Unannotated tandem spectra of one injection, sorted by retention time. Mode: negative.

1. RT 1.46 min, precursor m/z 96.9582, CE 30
{96.958, 128}, {78.957, 1000}

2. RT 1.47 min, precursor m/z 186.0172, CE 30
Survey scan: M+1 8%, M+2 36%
{173.962, 59}, {157.882, 58}, {150.040, 874}, {142.962, 165}, {139.871, 104}, {133.014, 84}, {125.095, 771}, {125.071, 54}, {99.924, 229}, {96.968, 345}, {89.023, 63}, {88.986, 77}, {78.957, 1000}, {75.007, 62}, {61.987, 67}

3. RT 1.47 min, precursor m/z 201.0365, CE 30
{201.037, 45}, {166.832, 115}, {164.834, 389}, {110.968, 78}, {89.023, 1000}, {88.986, 44}

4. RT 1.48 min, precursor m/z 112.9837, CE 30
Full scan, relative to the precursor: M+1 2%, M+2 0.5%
{112.984, 44}, {68.994, 1000}

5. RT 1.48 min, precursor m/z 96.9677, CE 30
{96.968, 177}, {78.957, 1000}

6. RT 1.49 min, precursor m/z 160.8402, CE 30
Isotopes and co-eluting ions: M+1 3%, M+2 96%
{160.840, 1000}, {143.863, 6}, {131.033, 10}, {85.028, 10}, {73.028, 9}, {59.012, 11}

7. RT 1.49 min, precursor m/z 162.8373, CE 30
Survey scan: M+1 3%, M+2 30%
{162.837, 1000}, {89.023, 14}

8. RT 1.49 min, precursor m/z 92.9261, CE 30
{92.926, 1000}, {83.444, 11}, {78.641, 10}, {75.910, 11}, {69.106, 51}, {55.653, 12}

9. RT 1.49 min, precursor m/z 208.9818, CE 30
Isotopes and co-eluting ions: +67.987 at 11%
{208.982, 66}, {180.958, 41}, {165.842, 42}, {159.858, 49}, {150.040, 88}, {127.868, 74}, {118.898, 158}, {96.968, 1000}, {96.959, 137}, {89.023, 590}, {88.986, 40}, {78.957, 251}

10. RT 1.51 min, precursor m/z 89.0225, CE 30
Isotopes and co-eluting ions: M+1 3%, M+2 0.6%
{89.023, 1000}, {87.007, 22}, {71.012, 26}, {60.991, 42}

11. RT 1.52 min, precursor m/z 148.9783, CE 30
{133.014, 1000}, {126.029, 132}, {108.018, 120}, {107.035, 94}, {89.023, 55}

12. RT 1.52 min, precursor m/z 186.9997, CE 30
{159.877, 621}, {150.040, 125}, {142.962, 142}, {141.866, 1000}, {125.095, 557}, {123.945, 49}, {115.919, 48}, {99.924, 84}, {96.968, 136}, {87.924, 78}, {78.957, 428}, {61.987, 161}

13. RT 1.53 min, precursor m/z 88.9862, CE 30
{88.986, 504}, {87.007, 715}, {71.012, 1000}, {60.991, 867}

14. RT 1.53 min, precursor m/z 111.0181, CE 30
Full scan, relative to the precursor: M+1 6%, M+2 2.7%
{111.018, 1000}, {78.957, 28}, {69.049, 23}, {68.049, 8}

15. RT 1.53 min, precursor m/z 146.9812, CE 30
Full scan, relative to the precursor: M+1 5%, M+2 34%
{146.982, 46}, {89.023, 1000}, {61.987, 103}

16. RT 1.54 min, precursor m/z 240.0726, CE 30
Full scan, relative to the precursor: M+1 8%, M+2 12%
{221.927, 106}, {196.893, 63}, {195.922, 474}, {183.886, 259}, {182.916, 54}, {152.903, 91}, {150.924, 258}, {150.040, 333}, {146.867, 50}, {133.014, 55}, {122.893, 116}, {111.018, 50}, {103.918, 49}, {96.968, 165}, {89.023, 522}, {78.957, 1000}, {61.987, 47}

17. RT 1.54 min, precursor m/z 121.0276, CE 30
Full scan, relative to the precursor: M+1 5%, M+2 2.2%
{121.028, 1000}, {108.020, 11}, {94.028, 217}, {66.033, 11}, {61.987, 59}

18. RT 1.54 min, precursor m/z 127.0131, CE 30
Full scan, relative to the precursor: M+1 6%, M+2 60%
{127.013, 1000}, {86.023, 33}, {84.044, 132}, {83.048, 46}, {82.028, 233}

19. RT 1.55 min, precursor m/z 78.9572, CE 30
{78.957, 1000}, {63.961, 17}

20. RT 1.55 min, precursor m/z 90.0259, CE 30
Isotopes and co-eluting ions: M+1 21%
{90.026, 1000}, {88.010, 26}, {72.015, 25}, {60.991, 6}

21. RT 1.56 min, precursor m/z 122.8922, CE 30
{122.892, 1000}, {105.934, 46}, {96.044, 66}, {96.016, 22}, {95.012, 513}, {94.028, 121}, {87.924, 90}, {79.955, 53}

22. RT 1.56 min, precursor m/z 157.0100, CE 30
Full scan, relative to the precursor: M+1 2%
{96.968, 50}, {89.023, 1000}

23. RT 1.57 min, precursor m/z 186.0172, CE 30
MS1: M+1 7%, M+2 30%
{173.961, 61}, {157.882, 45}, {150.040, 1000}, {142.962, 177}, {139.871, 100}, {133.014, 126}, {125.095, 568}, {115.019, 63}, {99.924, 296}, {96.968, 217}, {78.957, 542}, {61.987, 47}

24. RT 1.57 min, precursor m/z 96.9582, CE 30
{96.958, 213}, {78.957, 1000}

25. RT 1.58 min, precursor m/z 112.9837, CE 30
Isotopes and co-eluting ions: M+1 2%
{112.984, 60}, {68.994, 1000}

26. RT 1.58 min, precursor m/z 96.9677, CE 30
{96.968, 190}, {78.957, 1000}

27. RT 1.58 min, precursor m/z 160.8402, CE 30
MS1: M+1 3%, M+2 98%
{160.840, 1000}, {143.863, 11}, {131.033, 6}, {85.028, 13}, {73.027, 9}, {59.012, 11}

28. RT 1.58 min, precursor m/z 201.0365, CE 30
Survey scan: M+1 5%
{201.037, 45}, {164.835, 58}, {89.023, 1000}

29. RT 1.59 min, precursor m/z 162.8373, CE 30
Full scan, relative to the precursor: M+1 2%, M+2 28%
{162.837, 1000}, {89.023, 15}

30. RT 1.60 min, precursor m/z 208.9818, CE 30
{208.982, 51}, {180.957, 50}, {151.045, 65}, {150.040, 272}, {118.898, 215}, {96.968, 1000}, {96.959, 183}, {89.023, 591}, {78.957, 257}

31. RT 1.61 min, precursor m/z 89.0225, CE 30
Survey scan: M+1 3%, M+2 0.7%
{89.023, 1000}, {87.007, 25}, {82.978, 6}, {71.012, 31}, {60.991, 21}

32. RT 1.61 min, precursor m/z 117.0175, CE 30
{117.017, 234}, {99.924, 166}, {99.007, 84}, {74.031, 46}, {74.023, 101}, {73.028, 1000}, {72.007, 57}, {59.012, 49}

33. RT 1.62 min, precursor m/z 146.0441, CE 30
{146.044, 61}, {129.018, 96}, {128.033, 51}, {102.054, 126}, {89.023, 1000}, {74.023, 41}, {61.987, 267}

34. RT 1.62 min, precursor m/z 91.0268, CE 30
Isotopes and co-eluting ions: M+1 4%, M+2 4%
{91.027, 1000}, {73.016, 10}, {71.038, 11}, {65.013, 12}, {62.995, 15}, {51.046, 9}

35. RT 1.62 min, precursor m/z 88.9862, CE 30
{88.986, 386}, {87.007, 718}, {71.012, 1000}, {60.991, 682}

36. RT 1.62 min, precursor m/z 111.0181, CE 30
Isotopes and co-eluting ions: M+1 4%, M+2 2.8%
{111.018, 1000}, {78.957, 20}, {69.050, 24}, {68.049, 8}

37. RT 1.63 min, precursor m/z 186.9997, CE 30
{159.877, 519}, {150.040, 215}, {145.096, 55}, {145.060, 48}, {143.961, 68}, {142.962, 195}, {141.866, 1000}, {127.050, 42}, {125.095, 407}, {125.070, 51}, {123.945, 70}, {115.919, 43}, {115.019, 167}, {99.924, 75}, {96.968, 99}, {87.924, 100}, {78.957, 253}, {61.987, 166}

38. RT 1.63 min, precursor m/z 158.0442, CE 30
{158.044, 1000}, {125.871, 201}, {122.892, 63}, {116.070, 36}, {115.075, 79}, {114.091, 61}, {114.054, 81}, {113.023, 26}, {97.064, 214}, {91.027, 43}, {90.026, 284}, {89.023, 130}, {86.059, 29}, {73.028, 22}, {71.012, 22}, {59.012, 42}, {57.033, 448}

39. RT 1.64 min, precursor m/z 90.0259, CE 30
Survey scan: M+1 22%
{90.026, 1000}, {88.010, 20}, {72.015, 33}, {61.994, 9}, {60.991, 6}

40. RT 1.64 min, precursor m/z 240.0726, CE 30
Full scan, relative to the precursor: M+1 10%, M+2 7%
{221.926, 214}, {196.931, 65}, {195.922, 276}, {183.886, 172}, {150.923, 153}, {150.040, 602}, {142.909, 73}, {133.014, 96}, {132.029, 86}, {122.892, 87}, {111.018, 67}, {96.968, 68}, {89.023, 1000}, {78.957, 636}

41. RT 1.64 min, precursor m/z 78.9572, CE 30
{78.957, 1000}, {69.100, 8}, {63.961, 12}

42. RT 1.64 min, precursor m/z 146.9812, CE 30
{146.981, 41}, {129.017, 140}, {103.038, 40}, {90.026, 48}, {89.023, 1000}, {85.028, 43}, {61.987, 282}

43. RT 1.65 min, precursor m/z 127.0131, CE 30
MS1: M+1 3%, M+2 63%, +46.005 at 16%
{127.013, 1000}, {86.023, 33}, {84.044, 57}, {82.028, 127}

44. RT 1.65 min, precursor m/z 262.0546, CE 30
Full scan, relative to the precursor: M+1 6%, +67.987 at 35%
{262.054, 41}, {151.045, 41}, {150.040, 1000}, {133.014, 128}, {89.023, 280}

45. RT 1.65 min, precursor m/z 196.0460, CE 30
{160.840, 1000}, {152.903, 83}, {78.957, 49}, {61.987, 44}

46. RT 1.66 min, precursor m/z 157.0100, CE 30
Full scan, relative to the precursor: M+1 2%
{89.023, 1000}

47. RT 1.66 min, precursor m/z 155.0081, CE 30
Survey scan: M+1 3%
{111.018, 1000}, {96.968, 227}, {96.959, 44}, {78.957, 93}

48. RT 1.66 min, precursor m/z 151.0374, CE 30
{135.019, 42}, {134.018, 1000}, {133.014, 86}, {127.033, 113}, {126.029, 50}, {109.022, 63}, {108.038, 68}

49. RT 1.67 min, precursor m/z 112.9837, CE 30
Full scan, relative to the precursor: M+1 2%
{112.984, 64}, {68.994, 1000}

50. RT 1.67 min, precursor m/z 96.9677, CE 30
{96.968, 189}, {78.957, 1000}

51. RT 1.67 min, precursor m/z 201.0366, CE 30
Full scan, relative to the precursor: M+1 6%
{201.037, 43}, {89.023, 1000}

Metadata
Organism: Homo sapiens
Study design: Human colorectal cancer RKO cells stably expressing negative control or SIRT3-targeting shRNA were compared by untargeted metabolomics. Cells were treated with nicotinamide and deprived of pyruvate for 72 h to study how SIRT3 affects cell metabolism.
Strain: RKO
Genotype: SIRT3 knockdown (shSIRT3)
Method: negative mode, HSS T3 reversed phase
Treatment: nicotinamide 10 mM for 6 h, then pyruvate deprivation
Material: colorectal cancer cells
Time: 72 h pyruvate deprivation
Project: SIRT3 induces cell senescence via regulating deacetylation of SLC25A13 in colorectal cancer
